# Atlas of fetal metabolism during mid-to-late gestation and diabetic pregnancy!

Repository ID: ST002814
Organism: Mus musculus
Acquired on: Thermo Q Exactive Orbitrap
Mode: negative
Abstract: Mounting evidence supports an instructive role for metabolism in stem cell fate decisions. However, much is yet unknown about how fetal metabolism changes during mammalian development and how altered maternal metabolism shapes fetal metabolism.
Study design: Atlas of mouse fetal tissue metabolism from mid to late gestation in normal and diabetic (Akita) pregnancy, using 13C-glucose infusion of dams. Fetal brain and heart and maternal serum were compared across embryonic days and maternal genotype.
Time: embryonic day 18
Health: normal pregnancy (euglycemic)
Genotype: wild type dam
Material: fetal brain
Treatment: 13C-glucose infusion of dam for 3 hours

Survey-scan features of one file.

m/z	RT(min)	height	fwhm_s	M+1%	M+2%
345.2060	1.89	3.8e4	15	-	-
200.0917	1.89	3.3e4	18	-	-
182.9939	1.89	3.2e4	27	-	-
155.0700	1.89	3.1e4	31	-	-
213.1123	1.89	3.1e4	15	-	-
917.4754	1.94	1.9e5	18	86	-
213.1597	1.94	1.4e5	9	-	-
222.0430	1.94	8.2e4	9	-	-
171.1014	1.94	8.1e4	18	-	-
183.0268	1.94	7.8e4	18	-	-
145.0856	1.94	5.6e4	9	-	-
903.9620	1.94	4.4e4	18	-	-
141.0906	1.94	3.8e4	24	-	-
164.9766	1.94	3.5e4	12	-	-
201.1121	1.94	3.3e4	12	-	-
89.0413	1.94	2.8e4	292	-	-
197.0809	1.94	2.3e4	15	-	-
186.0759	1.94	2.3e4	25	-	-
229.1547	1.99	1.7e5	9	-	-
172.1330	1.99	1.5e5	9	-	-
200.1281	1.99	1.4e5	12	-	-
214.1437	1.99	1.2e5	9	-	-
157.0856	1.99	8.9e4	12	-	-
189.1120	1.99	8.5e4	12	-	-
182.9545	1.99	8.3e4	27	-	-
159.1013	1.99	6.5e4	15	-	-
183.1015	1.99	6.5e4	12	-	-
218.0482	1.99	6.1e4	12	-	-
173.0806	1.99	5.5e4	34	-	-
152.0703	1.99	5.3e4	27	-	-
185.0268	1.99	5.2e4	74	-	-
241.1437	1.99	5.1e4	18	-	-
227.0917	1.99	5.1e4	18	-	-
127.0750	1.99	5.1e4	15	-	-
170.0810	1.99	4.8e4	28	-	-
185.0806	1.99	4.7e4	18	-	-
184.0968	1.99	4.6e4	9	-	-
235.1209	1.99	4.5e4	16	-	-
169.0858	1.99	4.2e4	24	-	-
213.0765	1.99	4.2e4	28	-	-
201.0757	1.99	3.8e4	53	-	-
113.0593	1.99	3.8e4	43	-	-
215.0914	1.99	3.5e4	50	-	-
224.0918	1.99	2.8e4	12	-	-
243.0866	1.99	2.7e4	28	-	-
185.1283	2.04	1.4e5	22	-	-
156.0653	2.04	3.9e4	72	-	-
139.0056	2.04	3.6e4	117	-	-
310.1290	2.04	3.6e4	18	-	-
192.0654	2.09	1.1e5	22	-	-
220.0638	2.09	4.8e4	29	-	-
118.0495	2.09	4.8e4	79	-	-
156.9419	2.09	2.8e4	103	-	-
206.0457	2.15	1.7e5	102	-	-
188.0917	2.15	1.1e5	64	11	-
182.8991	2.15	9.3e4	28	-	-
145.0492	2.15	9.2e4	51	-	-
113.0229	2.15	6.2e4	45	-	-
377.1411	2.15	5.6e4	83	-	-
208.0274	2.15	2.9e4	25	-	-
103.0750	2.15	2.1e4	26	-	-
137.0231	2.15	2.1e4	32	-	-
168.0570	2.15	2.1e4	236	-	-
164.0340	2.15	1.5e4	86	-	-
74.9924	2.15	1.3e4	93	-	-
80.0103	2.15	1.3e4	134	-	-
179.0103	2.20	1.9e5	19	-	-
91.0206	2.20	1.1e5	38	-	-
242.0064	2.20	7.5e4	16	-	-
665.2998	2.20	5.3e4	16	-	-
290.0285	2.20	5.1e4	83	-	-
312.0104	2.20	3.6e4	71	-	-
206.0212	2.20	3.0e4	16	-	-
102.0627	2.20	3.0e4	162	-	-
214.9872	2.20	2.0e4	13	-	-
182.9420	2.20	1.4e4	35	-	-
178.0497	2.26	1.3e5	42	-	-
186.1123	2.26	1.1e5	55	-	-
158.0808	2.26	6.8e4	54	-	-
201.1234	2.26	5.1e4	51	-	-
343.0625	2.26	3.8e4	71	-	-
355.0969	2.26	3.2e4	74	-	-
249.0874	2.26	1.8e4	42	-	-
268.0706	2.26	1.5e4	86	-	-
377.9819	2.26	1.4e4	55	-	-
222.9141	2.26	1.2e4	61	-	-
184.9943	2.26	1.2e4	96	-	-
74.0233	2.26	1.2e4	77	-	-
184.9667	2.31	6.6e4	35	-	-
296.0815	2.31	6.2e4	32	-	-
166.1094	2.31	3.1e4	59	-	-
206.1385	2.31	1.4e4	22	-	-
235.1808	2.31	1.1e4	29	-	-
188.0339	2.36	2.6e4	38	-	-
138.9401	2.36	2.5e4	99	-	-
149.0264	2.36	2.4e4	38	-	-
129.9989	2.36	1.5e4	122	-	-
134.9596	2.36	1.2e4	80	-	-
120.9924	2.41	9.4e4	32	-	-
121.0326	2.41	5.0e4	16	-	-
121.0447	2.41	3.4e4	26	-	-
208.9337	2.41	2.0e4	96	-	-
86.0233	2.41	1.3e4	122	-	-
328.1545	2.41	1.2e4	103	-	-
132.0288	2.41	1.1e4	74	-	-
124.0059	2.41	1.1e4	38	-	-
186.9643	2.41	1.1e4	58	-	-
277.0590	2.47	4.4e4	26	-	-
727.3715	2.47	4.1e4	16	31	-
411.1874	2.47	3.9e4	26	-	-
182.9303	2.47	3.3e4	32	-	-
127.0499	2.47	2.2e4	45	-	-
77.0380	2.47	1.5e4	26	-	-
452.1695	2.47	1.3e4	22	-	-
432.0228	2.47	1.2e4	61	-	-
182.9821	2.47	1.0e4	45	-	-
188.9851	2.52	1.7e5	16	-	-
176.0375	2.52	1.6e5	45	12	-
182.9562	2.52	8.5e4	131	-	-
121.0235	2.52	5.9e4	29	-	-
121.0245	2.52	5.1e4	29	-	-
121.0126	2.52	3.8e4	35	-	-
184.9515	2.52	2.9e4	38	-	-
121.0466	2.52	2.4e4	22	-	-
166.0452	2.52	2.3e4	128	-	-
257.0771	2.52	2.1e4	32	-	-
263.0643	2.52	2.0e4	32	-	-
166.0473	2.52	1.8e4	26	-	-
285.0722	2.52	1.6e4	32	-	-
279.0558	2.52	1.5e4	19	-	-
260.9281	2.52	1.2e4	74	-	-
121.0391	2.58	1.5e5	16	-	-
304.0778	2.58	7.8e4	35	14	-
146.0267	2.58	2.1e4	36	-	-
209.0894	2.58	2.1e4	86	-	-
266.0099	2.58	2.1e4	173	-	-
132.9279	2.58	1.9e4	35	-	-
132.8664	2.58	1.5e4	42	-	-
174.0218	2.58	1.3e4	36	-	-
182.8988	2.63	8.4e4	26	-	-
120.9939	2.63	5.8e4	29	-	-
121.0143	2.63	5.6e4	39	-	-
121.0331	2.63	3.7e4	39	-	-
130.9297	2.63	3.7e4	55	-	-
410.0411	2.63	2.1e4	160	-	-
125.8987	2.63	1.7e4	19	-	-
244.9049	2.63	1.3e4	45	-	-
183.0650	2.63	1.2e4	16	-	-
107.9327	2.63	1.2e4	29	-	-
250.0360	2.68	1.5e5	102	9	-
121.0411	2.68	1.2e5	26	-	-
237.0906	2.68	8.8e4	67	-	-
183.0305	2.68	7.2e4	22	-	-
242.9820	2.68	6.9e4	38	-	-
121.0644	2.68	6.2e4	22	-	-
231.1341	2.68	4.0e4	58	-	-
204.9122	2.68	3.2e4	77	-	-
166.9560	2.68	3.2e4	160	-	-
215.0463	2.68	3.0e4	77	-	-
114.9348	2.68	2.5e4	32	-	-
167.0525	2.68	2.3e4	60	-	-
185.0287	2.68	2.3e4	22	-	-
166.1115	2.68	2.1e4	22	-	-
316.0440	2.68	1.8e4	74	-	-
253.0800	2.68	1.7e4	67	-	-
116.9330	2.68	1.4e4	38	-	-
279.1344	2.68	1.1e4	35	-	-
479.2134	2.68	1.1e4	19	-	-
325.0646	2.68	1.0e4	26	-	-
224.0918	2.68	1.0e4	71	-	-
151.0499	2.73	1.5e5	29	-	-
298.9127	2.73	6.3e4	141	-	-
188.9382	2.73	6.1e4	93	-	-
210.0067	2.73	6.0e4	35	-	-
232.1181	2.73	5.0e4	54	-	-
297.9164	2.73	1.6e4	115	-	-
164.9827	2.73	1.3e4	99	-	-
127.0135	2.73	1.1e4	90	-	-
184.9667	2.79	5.7e4	51	-	-
220.9352	2.79	4.1e4	118	-	-
140.9767	2.79	3.8e4	99	-	-
361.0451	2.79	3.0e4	51	-	-
166.0307	2.79	2.8e4	55	-	-
320.8945	2.79	2.6e4	96	-	-
100.0211	2.79	2.5e4	42	-	-
199.0170	2.79	2.5e4	23	-	-
197.0217	2.79	2.2e4	35	-	-
236.1728	2.79	1.3e4	106	-	-
219.9389	2.79	1.2e4	90	-	-
126.0546	2.79	1.1e4	55	-	-
398.8717	2.79	1.1e4	38	-	-
113.0342	2.84	1.1e5	32	-	-
122.9661	2.84	9.7e4	102	-	-
272.0181	2.84	3.8e4	77	-	-
137.0342	2.84	2.7e4	74	-	-
206.9488	2.84	2.3e4	80	-	-
491.9895	2.84	1.7e4	106	-	-
188.0013	2.84	1.7e4	16	-	-
211.0365	2.84	1.6e4	29	-	-
231.0767	2.84	1.4e4	32	-	-
138.0546	2.84	1.3e4	42	-	-
235.9526	2.89	3.2e4	74	-	-
228.9309	2.89	2.6e4	74	-	-
280.9023	2.89	1.7e4	93	-	-
204.0325	2.89	1.2e4	39	-	-
277.1187	2.89	1.1e4	39	-	-
151.0058	2.89	1.0e4	29	-	-
177.0215	2.95	6.9e4	32	-	-
144.0110	2.95	2.8e4	39	-	-
392.0308	2.95	1.7e4	154	-	-
284.0881	2.95	1.4e4	26	-	-
155.0700	2.95	1.2e4	39	-	-
184.9260	2.95	1.2e4	48	-	-
125.0230	2.95	1.0e4	39	-	-
146.9861	2.95	1.0e4	32	-	-
217.1183	3.00	1.3e5	45	-	-
290.0624	3.00	6.0e4	26	-	-
187.1075	3.00	5.3e4	68	-	-
397.1718	3.00	3.0e4	19	-	-
258.1454	3.00	2.7e4	55	-	-
278.1139	3.00	2.5e4	48	-	-
713.3560	3.00	2.2e4	16	-	-
249.0487	3.00	2.1e4	29	-	-
152.0451	3.00	1.7e4	39	-	-
119.0699	3.00	1.5e4	23	-	-
215.1028	3.00	1.5e4	42	-	-
465.1976	3.00	1.3e4	19	-	-
311.0490	3.00	1.2e4	23	-	-
160.9683	3.00	1.2e4	87	-	-
422.0863	3.00	1.1e4	13	-	-
125.8990	3.00	1.1e4	16	-	-
227.0663	3.06	1.6e5	32	12	6
162.0217	3.06	8.0e4	39	-	-
263.0434	3.06	3.5e4	23	-	-
133.9903	3.06	2.7e4	26	-	-
192.0323	3.06	2.7e4	42	-	-
199.9527	3.06	1.3e4	118	-	-
255.0470	3.06	1.2e4	29	-	-
445.0774	3.06	1.2e4	16	-	-
210.0433	3.06	1.0e4	19	-	-
265.0407	3.06	1.0e4	13	-	-
197.9622	3.11	4.6e4	29	-	-
255.0880	3.11	4.3e4	45	-	-
149.0455	3.11	4.0e4	39	-	-
218.9999	3.11	3.9e4	42	-	-
158.0446	3.11	2.5e4	39	-	-
252.0868	3.11	2.4e4	48	-	-
167.0525	3.11	2.3e4	226	-	-
111.0072	3.11	2.2e4	45	-	-
281.0888	3.11	1.8e4	39	-	-
217.0028	3.16	1.2e5	45	-	-
182.8965	3.16	1.1e5	35	-	-
182.9378	3.16	1.0e5	32	-	-
704.3915	3.16	4.0e4	26	44	-
325.1066	3.16	1.4e4	32	-	-
314.1352	3.16	1.3e4	42	-	-
225.0760	3.16	1.3e4	19	-	-
157.0605	3.16	1.1e4	26	-	-
204.0655	3.22	1.9e5	35	12	-
446.1768	3.22	1.3e5	32	21	-
182.9546	3.22	9.5e4	279	-	-
223.0749	3.22	3.9e4	39	-	-
184.9513	3.22	3.0e4	280	-	-
436.1131	3.22	2.7e4	32	-	-
106.0396	3.22	2.0e4	29	-	-
310.1152	3.22	1.8e4	42	-	-
292.1296	3.22	1.1e4	36	-	-
198.9531	3.27	9.8e4	195	15	-
254.0794	3.27	4.0e4	39	-	-
222.0762	3.27	3.6e4	45	-	-
197.9567	3.27	2.7e4	195	-	-
218.0599	3.27	2.7e4	45	-	-
259.0137	3.27	2.3e4	48	-	-
163.0702	3.27	2.2e4	42	-	-
358.8794	3.27	1.7e4	93	-	-
256.0767	3.27	1.5e4	26	-	-
111.0311	3.27	1.4e4	29	-	-
274.0604	3.27	1.3e4	26	-	-
183.0278	3.33	1.1e5	93	-	-
218.1866	3.33	9.4e4	32	-	-
399.0570	3.33	3.9e4	42	-	-
182.0449	3.33	3.0e4	35	-	-
261.0431	3.33	2.8e4	38	-	-
346.0483	3.33	2.0e4	35	-	-
278.0406	3.33	1.8e4	42	-	-
299.9125	3.33	1.2e4	64	-	-
429.1275	3.33	1.2e4	22	-	-
218.0662	3.38	1.1e5	39	-	-
194.9048	3.38	6.3e4	42	-	-
218.0939	3.38	5.9e4	54	-	-
321.0798	3.38	3.9e4	48	-	-
179.0338	3.38	3.5e4	38	-	-
219.1001	3.38	3.3e4	45	-	-
485.1986	3.38	2.3e4	29	-	-
207.0864	3.38	2.0e4	32	-	-
138.9862	3.38	1.9e4	201	-	-
640.2771	3.38	1.2e4	26	-	-
242.1753	3.38	1.2e4	38	-	-
323.1087	3.38	1.1e4	29	-	-
322.0761	3.43	1.6e5	48	9	-
429.1899	3.43	1.3e5	45	17	-
218.1391	3.43	1.0e5	26	-	-
163.0169	3.43	9.2e4	29	-	-
262.0666	3.43	8.3e4	45	-	-
132.0111	3.43	7.7e4	38	-	-
218.0914	3.43	7.5e4	51	-	-
309.1118	3.43	5.1e4	48	-	-
266.0887	3.43	4.3e4	38	-	-
166.0762	3.43	2.9e4	51	-	-
257.0770	3.43	2.9e4	26	-	-
218.0883	3.43	2.7e4	48	-	-
478.0302	3.43	2.2e4	38	-	-
422.0353	3.43	2.1e4	48	-	-
382.1276	3.43	1.6e4	16	-	-
444.2016	3.43	1.5e4	16	-	-
136.9899	3.43	1.4e4	99	-	-
186.0759	3.43	1.1e4	29	-	-
212.0012	3.48	1.8e5	19	-	-
400.0532	3.48	1.5e5	42	19	-
459.1949	3.48	6.0e4	35	28	-
146.0808	3.48	5.4e4	51	-	-
445.1986	3.48	4.6e4	32	-	-
456.2340	3.48	4.4e4	39	25	-
256.0585	3.48	3.9e4	45	-	-
481.1769	3.48	1.7e4	32	-	-
244.1294	3.48	1.7e4	64	-	-
407.1456	3.48	1.4e4	45	-	-
482.0019	3.48	1.3e4	29	-	-
670.2820	3.48	1.2e4	22	-	-
208.0276	3.48	1.1e4	19	-	-
234.1571	3.48	1.1e4	26	-	-
73.0281	3.54	9.8e4	83	-	-
183.0304	3.54	8.9e4	16	-	-
218.1901	3.54	8.2e4	16	-	-
276.9309	3.54	7.3e4	176	-	-
218.1135	3.54	7.0e4	45	-	-
215.0664	3.54	6.2e4	45	26	-
184.9667	3.54	5.7e4	96	-	-
90.0174	3.54	4.1e4	41	-	-
470.0444	3.54	2.6e4	35	-	-
218.0559	3.54	2.2e4	13	-	-
166.0604	3.54	1.9e4	38	-	-
136.0061	3.54	1.6e4	22	-	-
344.0578	3.54	1.5e4	35	-	-
171.0763	3.54	1.5e4	109	-	-
165.0546	3.54	1.2e4	26	-	-
186.9642	3.54	1.1e4	26	-	-
380.9045	3.54	1.1e4	64	-	-
182.9350	3.59	1.2e5	45	-	-
188.0552	3.59	5.4e4	48	-	-
451.1720	3.59	5.0e4	45	-	-
180.0403	3.59	4.5e4	41	-	-
182.9967	3.59	3.7e4	90	-	-
218.1457	3.59	3.3e4	29	-	-
243.0800	3.59	3.2e4	45	-	-
256.0931	3.59	2.8e4	38	-	-
184.9684	3.59	1.9e4	51	-	-
435.1970	3.59	1.9e4	29	-	-
71.0484	3.59	1.5e4	38	-	-
94.9822	3.59	1.3e4	58	-	-
126.0546	3.59	1.0e4	32	-	-
163.0601	3.59	1.0e4	67	-	-
180.0324	3.65	1.2e5	48	-	-
182.9879	3.65	9.9e4	22	-	-
218.1358	3.65	7.5e4	16	-	-
88.0390	3.65	7.1e4	58	-	-
165.9926	3.65	5.6e4	19	-	-
243.1342	3.65	3.3e4	74	-	-
409.1817	3.65	1.9e4	26	-	-
344.1458	3.65	1.8e4	41	-	-
225.0868	3.65	1.4e4	71	-	-
261.1490	3.65	1.3e4	41	-	-
169.0854	3.65	1.1e4	41	-	-
164.0010	3.70	1.2e5	35	-	-
408.1138	3.70	1.0e5	29	14	-
166.0386	3.70	6.3e4	22	-	-
144.0652	3.70	3.0e4	44	-	-
167.0154	3.70	2.9e4	13	-	-
430.0955	3.70	2.4e4	22	-	-
202.0711	3.70	2.4e4	57	-	-
244.0990	3.70	2.0e4	48	-	-
394.0915	3.70	2.0e4	29	-	-
110.9743	3.70	1.9e4	16	-	-
133.0596	3.70	1.6e4	26	-	-
379.0144	3.75	1.2e5	35	13	-
166.0082	3.75	5.4e4	25	-	-
210.9851	3.75	4.3e4	67	-	-
407.1096	3.75	4.3e4	22	-	-
400.0906	3.75	3.9e4	58	-	-
489.1009	3.75	3.4e4	19	-	-
383.1123	3.75	2.4e4	25	-	-
461.9665	3.75	2.3e4	19	-	-
301.0717	3.75	1.9e4	25	-	-
77.0131	3.75	1.4e4	144	-	-
409.1278	3.75	1.3e4	26	-	-
187.9987	3.81	1.3e5	35	-	-
377.1048	3.81	7.9e4	38	-	-
417.9595	3.81	5.6e4	32	-	-
166.0238	3.81	4.9e4	22	-	-
181.0259	3.81	4.5e4	45	-	-
